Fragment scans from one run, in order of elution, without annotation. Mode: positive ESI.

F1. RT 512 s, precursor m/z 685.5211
strong (>30%): 130.0949 193.1149 251.1803 261.2193 262.2281 309.2042 319.2615 683.5345 685.5179
medium (5-30%): 354.1405 377.2655 493.3852 682.8862 683.4172

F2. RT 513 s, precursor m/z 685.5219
strong (>30%): 117.0880 147.0867 243.1266 261.2171 314.2129 319.2677 519.7863 683.4545 683.5169 685.5140
medium (5-30%): 151.0723 175.1324 682.5716 683.4058

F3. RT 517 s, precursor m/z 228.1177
strong (>30%): 228.1167
medium (5-30%): 128.0931 138.9857 163.9339 172.9743 182.9560 187.1192
weak (<5%): 211.2223

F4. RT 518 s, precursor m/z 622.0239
strong (>30%): 90.9742 99.0825 141.1606 157.1233 249.9130 333.9435 376.7855 388.8514 395.2531 452.7346 475.9984 537.1814 557.4260 620.3903

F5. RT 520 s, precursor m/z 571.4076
strong (>30%): 81.0299 115.1103 117.0894 173.1516 214.1544 231.1940 243.1743
medium (5-30%): 174.1559 175.1306 185.1324 233.1719 272.1952 289.2350 347.2741

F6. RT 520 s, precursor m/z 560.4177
strong (>30%): 115.1088 117.0886 118.0911 173.1511 175.1306 233.1744
medium (5-30%): 101.0947 115.0750 115.1408 157.1182 176.1339 231.1971 291.2131 349.2585

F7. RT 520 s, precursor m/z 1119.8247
strong (>30%): 115.1092 173.1531 231.1928 1119.8245
medium (5-30%): 193.1409 232.1918 289.2308 347.2701 349.2502 407.3043 463.3807 540.4150 559.5011 655.4260

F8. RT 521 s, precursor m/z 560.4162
strong (>30%): 115.1113 117.0890 173.1520 175.1302 233.1754
medium (5-30%): 101.0957 115.0760 116.1151 174.1533 176.1334 231.1925 234.1791 291.2142 349.2529

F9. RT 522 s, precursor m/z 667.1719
strong (>30%): 355.0662 391.3158 429.0885 430.0938 582.3954 582.8979
medium (5-30%): 184.0188 192.1130 250.2506 269.2293 309.2255 396.0526 489.0535 664.0948

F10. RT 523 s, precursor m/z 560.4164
strong (>30%): 115.0737 115.1101 117.0889 173.1536 175.1321 233.1712
medium (5-30%): 87.0414 101.0935 116.1133 157.1161 176.1345 228.1177 291.2166 349.2571

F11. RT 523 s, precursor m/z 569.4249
strong (>30%): 115.1088 117.0907 173.1500 214.1530 231.1933 347.2779
medium (5-30%): 81.0285 101.0934 175.1304 233.1686 243.1765 272.1932 369.2614 429.2758

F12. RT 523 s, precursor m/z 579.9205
strong (>30%): 117.0895 173.1521 175.1308 214.1499 233.1654 243.1723 579.9200
medium (5-30%): 115.1078 231.1940 273.2017 487.3282 505.3359 571.4111 571.9554

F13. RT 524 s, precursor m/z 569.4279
strong (>30%): 115.1104 117.0885 173.1511 185.1345 214.1543 243.1728 429.2765
medium (5-30%): 101.0947 175.1287 231.1898 289.2312 311.3030 347.2723 566.5562

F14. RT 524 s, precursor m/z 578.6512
strong (>30%): 578.6559
medium (5-30%): 115.1143 117.0911 173.1519 190.8916 231.1968 502.8692 513.7480 534.5059 563.3649 564.3784 569.4301 575.4992 577.0580

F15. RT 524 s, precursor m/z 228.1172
strong (>30%): 200.9713 228.1195
medium (5-30%): 82.9441 98.1127 169.0969 177.9499 187.9735 196.0970

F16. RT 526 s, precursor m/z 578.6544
strong (>30%): 578.6608
medium (5-30%): 117.1095 140.0714 215.0494 302.7056 313.2069 371.0230 409.2477 517.3062 524.3951 534.8508 576.3251 576.3558 576.4149

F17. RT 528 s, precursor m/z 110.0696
strong (>30%): 109.0059 110.0705
medium (5-30%): 109.1534

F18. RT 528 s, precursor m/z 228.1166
strong (>30%): 228.1192
medium (5-30%): 130.0657 147.1249 171.1222 200.9732 206.0376 208.7561 211.1205 214.0946

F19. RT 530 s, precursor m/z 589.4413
strong (>30%): 115.0741 115.1094 117.0900 173.1506 175.1294 233.1694 291.2134
medium (5-30%): 97.1013 101.0948 309.2190 349.2550 350.2672 465.3442 587.5490

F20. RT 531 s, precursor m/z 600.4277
strong (>30%): 81.0293 115.1101 117.0896 173.1514
medium (5-30%): 118.0936 175.1288 214.1505 231.1940 233.1708 243.1706 272.1947 289.2368 371.2388 429.2836

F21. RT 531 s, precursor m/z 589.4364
strong (>30%): 115.1099 117.0888 173.1499 175.1310 233.1746
medium (5-30%): 115.0714 116.1144 159.1355 174.1618 231.1931 234.1775 291.2159 349.2569 587.5439

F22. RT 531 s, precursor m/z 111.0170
strong (>30%): 110.0692 111.0636
medium (5-30%): 110.1437

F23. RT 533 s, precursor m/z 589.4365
strong (>30%): 115.1110 117.0896 173.1519 175.1321 233.1730
medium (5-30%): 99.0789 101.0938 115.0757 176.1329 231.1937 291.2145 349.2511 407.2929 587.5321

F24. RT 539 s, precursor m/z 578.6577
strong (>30%): 578.6535
medium (5-30%): 101.0719 190.8992 239.0060 299.3044 326.3643 338.9127 410.1858 418.9893 457.1707 491.8030 508.2666 509.3033 576.4240

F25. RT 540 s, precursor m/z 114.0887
strong (>30%): 114.0897
weak (<5%): 96.5139

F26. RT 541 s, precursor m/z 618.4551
strong (>30%): 115.1092 117.0888 173.1517 175.1286
medium (5-30%): 101.0940 115.0724 233.1719 234.1686 235.1765 291.2092 292.2224 407.3036 425.3167 465.3441

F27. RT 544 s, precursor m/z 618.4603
strong (>30%): 115.1088 117.0898 173.1514 175.1316 231.1915 233.1736
medium (5-30%): 101.0934 115.0761 118.0915 159.1377 176.1328 291.2169 309.2285 349.2532

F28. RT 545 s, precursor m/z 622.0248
strong (>30%): 115.1080 117.0910 173.1481 174.1512 175.1283 233.1736 291.2164 622.0225
medium (5-30%): 115.0724 157.1183 158.1144 231.1888 407.3002 558.0089

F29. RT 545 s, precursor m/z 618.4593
strong (>30%): 115.1088 117.0895 173.1521 175.1307 233.1713
medium (5-30%): 115.0737 116.1140 157.1251 232.1965 289.2401 291.2180 349.2519 407.3021 523.3859

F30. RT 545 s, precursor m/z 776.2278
strong (>30%): 223.0634 267.0001 299.0612 341.0184 355.0663 356.0683 371.1008 372.1065 445.1174
medium (5-30%): 207.0282 281.0476 357.0721 359.0267 503.1023

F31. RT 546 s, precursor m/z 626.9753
strong (>30%): 115.1096 173.1511
medium (5-30%): 101.0974 116.1127 117.0903 175.1302 214.1557 231.1970 233.1744 243.1753 272.1911 289.2333 347.2757 429.2822

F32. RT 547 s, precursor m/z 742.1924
strong (>30%): 281.0469 299.0630 341.0201 415.0367 429.0852 430.0902 503.1049 504.1062 505.1046
medium (5-30%): 223.0620 283.0582 301.0568 324.9899 355.0746

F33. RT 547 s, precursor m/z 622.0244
strong (>30%): 117.0881 173.1498 233.1657 622.0252
medium (5-30%): 115.1104 174.1594 175.1281 179.1293 238.1599 264.9217 391.9836 393.9660 457.9927 539.9944

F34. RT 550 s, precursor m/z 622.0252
strong (>30%): 622.0297
medium (5-30%): 80.9483 115.1087 140.1157 145.1159 190.9000 225.9237 228.1197 268.0656 275.1925 369.9810 374.0002 379.7400 619.4424

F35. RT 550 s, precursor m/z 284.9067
strong (>30%): 220.8752 261.8948
medium (5-30%): 184.1323 194.1936 196.0526 215.8825 216.0966 228.1275 243.8823 244.9008 245.8463 256.9059 279.9048 280.9057

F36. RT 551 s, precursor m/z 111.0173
strong (>30%): 91.4988 100.5107
medium (5-30%): 105.4103

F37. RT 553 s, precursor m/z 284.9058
strong (>30%): 157.8708 164.1435 215.8883 228.0906 228.1254 233.8973 245.8769 261.8954
medium (5-30%): 185.1306 243.8764 244.8843 259.8965 263.8930 279.9136

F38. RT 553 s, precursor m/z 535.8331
strong (>30%): 282.2768 318.7862 363.7861 408.7812 489.8046
medium (5-30%): 228.1066 289.7888 290.7931 299.3061 381.7928 426.8004 453.7821 471.7906 472.7995

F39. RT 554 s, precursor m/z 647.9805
strong (>30%): 115.1098 117.0895 173.1516 175.1312 233.1715
medium (5-30%): 115.0756 159.1380 174.1559 176.1377 231.1575 231.1939 291.2194 407.2947 408.3143

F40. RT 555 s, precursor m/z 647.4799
strong (>30%): 115.1085 117.0890 173.1503 175.1318 233.1750
medium (5-30%): 101.0945 115.0713 116.1138 174.1567 176.1304 231.1970 291.2155 349.2650 542.3908

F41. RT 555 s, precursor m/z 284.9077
strong (>30%): 174.8597 179.1011 203.1708 215.8910 230.8559 243.8760 261.8909
medium (5-30%): 115.9602 126.9642 220.8668 228.1136 259.1532 262.8967 279.9023

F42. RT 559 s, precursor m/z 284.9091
strong (>30%): 211.8919 243.8827 251.9048 261.8934 263.8866
medium (5-30%): 116.9703 215.8897 228.1131 230.8702 233.8885 235.0076 245.9487 258.9037 283.1498

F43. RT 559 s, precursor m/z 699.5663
strong (>30%): 699.5747
medium (5-30%): 99.1160 676.4680
weak (<5%): 217.0276 233.1727 248.9986 258.0526 310.2769 359.0008 429.0916 543.2662 561.3240 669.9402 670.4552

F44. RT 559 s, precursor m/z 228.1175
strong (>30%): 228.1172
medium (5-30%): 142.9784 145.9507 167.1418 173.1123 182.9545

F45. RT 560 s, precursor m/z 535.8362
strong (>30%): 282.2720 299.3040 318.7901 336.7991 363.7910 426.7942 453.7806 454.7786 489.8050
medium (5-30%): 98.9804 246.8052 281.2945 408.7881 512.8174

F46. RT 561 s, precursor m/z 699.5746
strong (>30%): 699.5648
medium (5-30%): 243.1778 281.2531 369.9660 445.1345 495.3342
weak (<5%): 213.1528 244.1601 371.1021 490.3637 496.3206 561.3470 621.1349 645.9055

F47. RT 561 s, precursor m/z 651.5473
strong (>30%): 651.5482
medium (5-30%): 118.9741 175.1291 210.1403 233.1769 289.2296 307.0293 307.7713 347.2836 363.1960 487.3234 609.5682 648.7142 649.4088

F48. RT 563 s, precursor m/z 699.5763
strong (>30%): 99.1183 133.0326 140.0266 168.1287 173.1481 214.1526 265.0773 330.7342 469.2986 487.2790 497.3677 654.9752 696.9969 697.4747

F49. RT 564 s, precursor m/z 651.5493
strong (>30%): 651.5541
medium (5-30%): 175.1276 228.1272 300.0558 315.2212 317.2901 444.0963 450.9627 463.2953 482.8492 540.9316 613.6973 632.5865 638.1212

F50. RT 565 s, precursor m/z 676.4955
strong (>30%): 115.1126 117.0890 173.1523 175.1305 233.1723 291.2171 663.4505
medium (5-30%): 101.0967 215.1581 292.2193 349.2632 367.2621 407.2918 495.2566

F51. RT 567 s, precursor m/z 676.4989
strong (>30%): 115.1096 117.0882 173.1526 175.1308 233.1713
medium (5-30%): 101.0932 115.0728 176.1367 231.1927 234.1782 291.2123 291.2502 349.2588 407.2956

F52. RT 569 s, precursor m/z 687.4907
strong (>30%): 115.1098 117.0884 173.1527 233.1715
medium (5-30%): 99.0810 101.0959 174.1545 175.1303 214.1535 231.1949 243.1734 301.2113 347.2769 685.4377

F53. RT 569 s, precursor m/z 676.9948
strong (>30%): 115.1092 117.0886 173.1536 175.1310 233.1697 291.2151
medium (5-30%): 115.0734 118.0905 174.1532 231.1583 232.1862 349.2654 438.2984 465.3346

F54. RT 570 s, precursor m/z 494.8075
strong (>30%): 209.8750 273.8012 307.7827 318.7911 319.7994 332.7888 363.7807 398.7724 426.7898 435.3042 453.8124 471.8045 489.8065 493.2248

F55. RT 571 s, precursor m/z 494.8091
strong (>30%): 218.8596 273.7922 318.7903 336.8086 363.7955 408.7859 471.8069 489.7980 491.4229
medium (5-30%): 215.7853 229.1183 240.9287 274.8095 280.7939

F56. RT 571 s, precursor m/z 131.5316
strong (>30%): 101.0121 111.0181 121.9651
medium (5-30%): 116.9678

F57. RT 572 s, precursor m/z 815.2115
strong (>30%): 355.0680 356.0753 357.0626
medium (5-30%): 158.9378 163.9840 191.1403 239.0914 281.0534 285.0074 344.9787 400.9769 447.3022 461.1180 490.0532

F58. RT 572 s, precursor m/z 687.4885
strong (>30%): 173.1517
medium (5-30%): 115.1058 117.0890 231.1974 233.1723 261.2000 284.2490 296.3029 371.2432 429.2977 653.0600 667.6485 684.6438 685.6505

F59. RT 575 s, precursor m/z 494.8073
strong (>30%): 118.0939 225.1216 274.8012 318.7892 335.7971 408.7840 426.8034 453.7865 471.8047 489.8105
medium (5-30%): 309.8114 435.3682 470.0923 475.3942

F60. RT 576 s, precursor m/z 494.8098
strong (>30%): 169.0529 273.7942 274.8179 316.7965 318.7930 363.7968 381.7952 406.7890 471.7967 489.8015
medium (5-30%): 243.0573 309.8145 447.7656 453.7830

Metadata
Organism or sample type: Homo sapiens
Instrument: maXis
Preparation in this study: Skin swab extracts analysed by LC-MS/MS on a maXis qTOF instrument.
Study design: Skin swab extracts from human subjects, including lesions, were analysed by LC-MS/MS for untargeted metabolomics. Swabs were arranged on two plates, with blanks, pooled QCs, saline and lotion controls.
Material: skin swab extract
Dataset: skin swabs
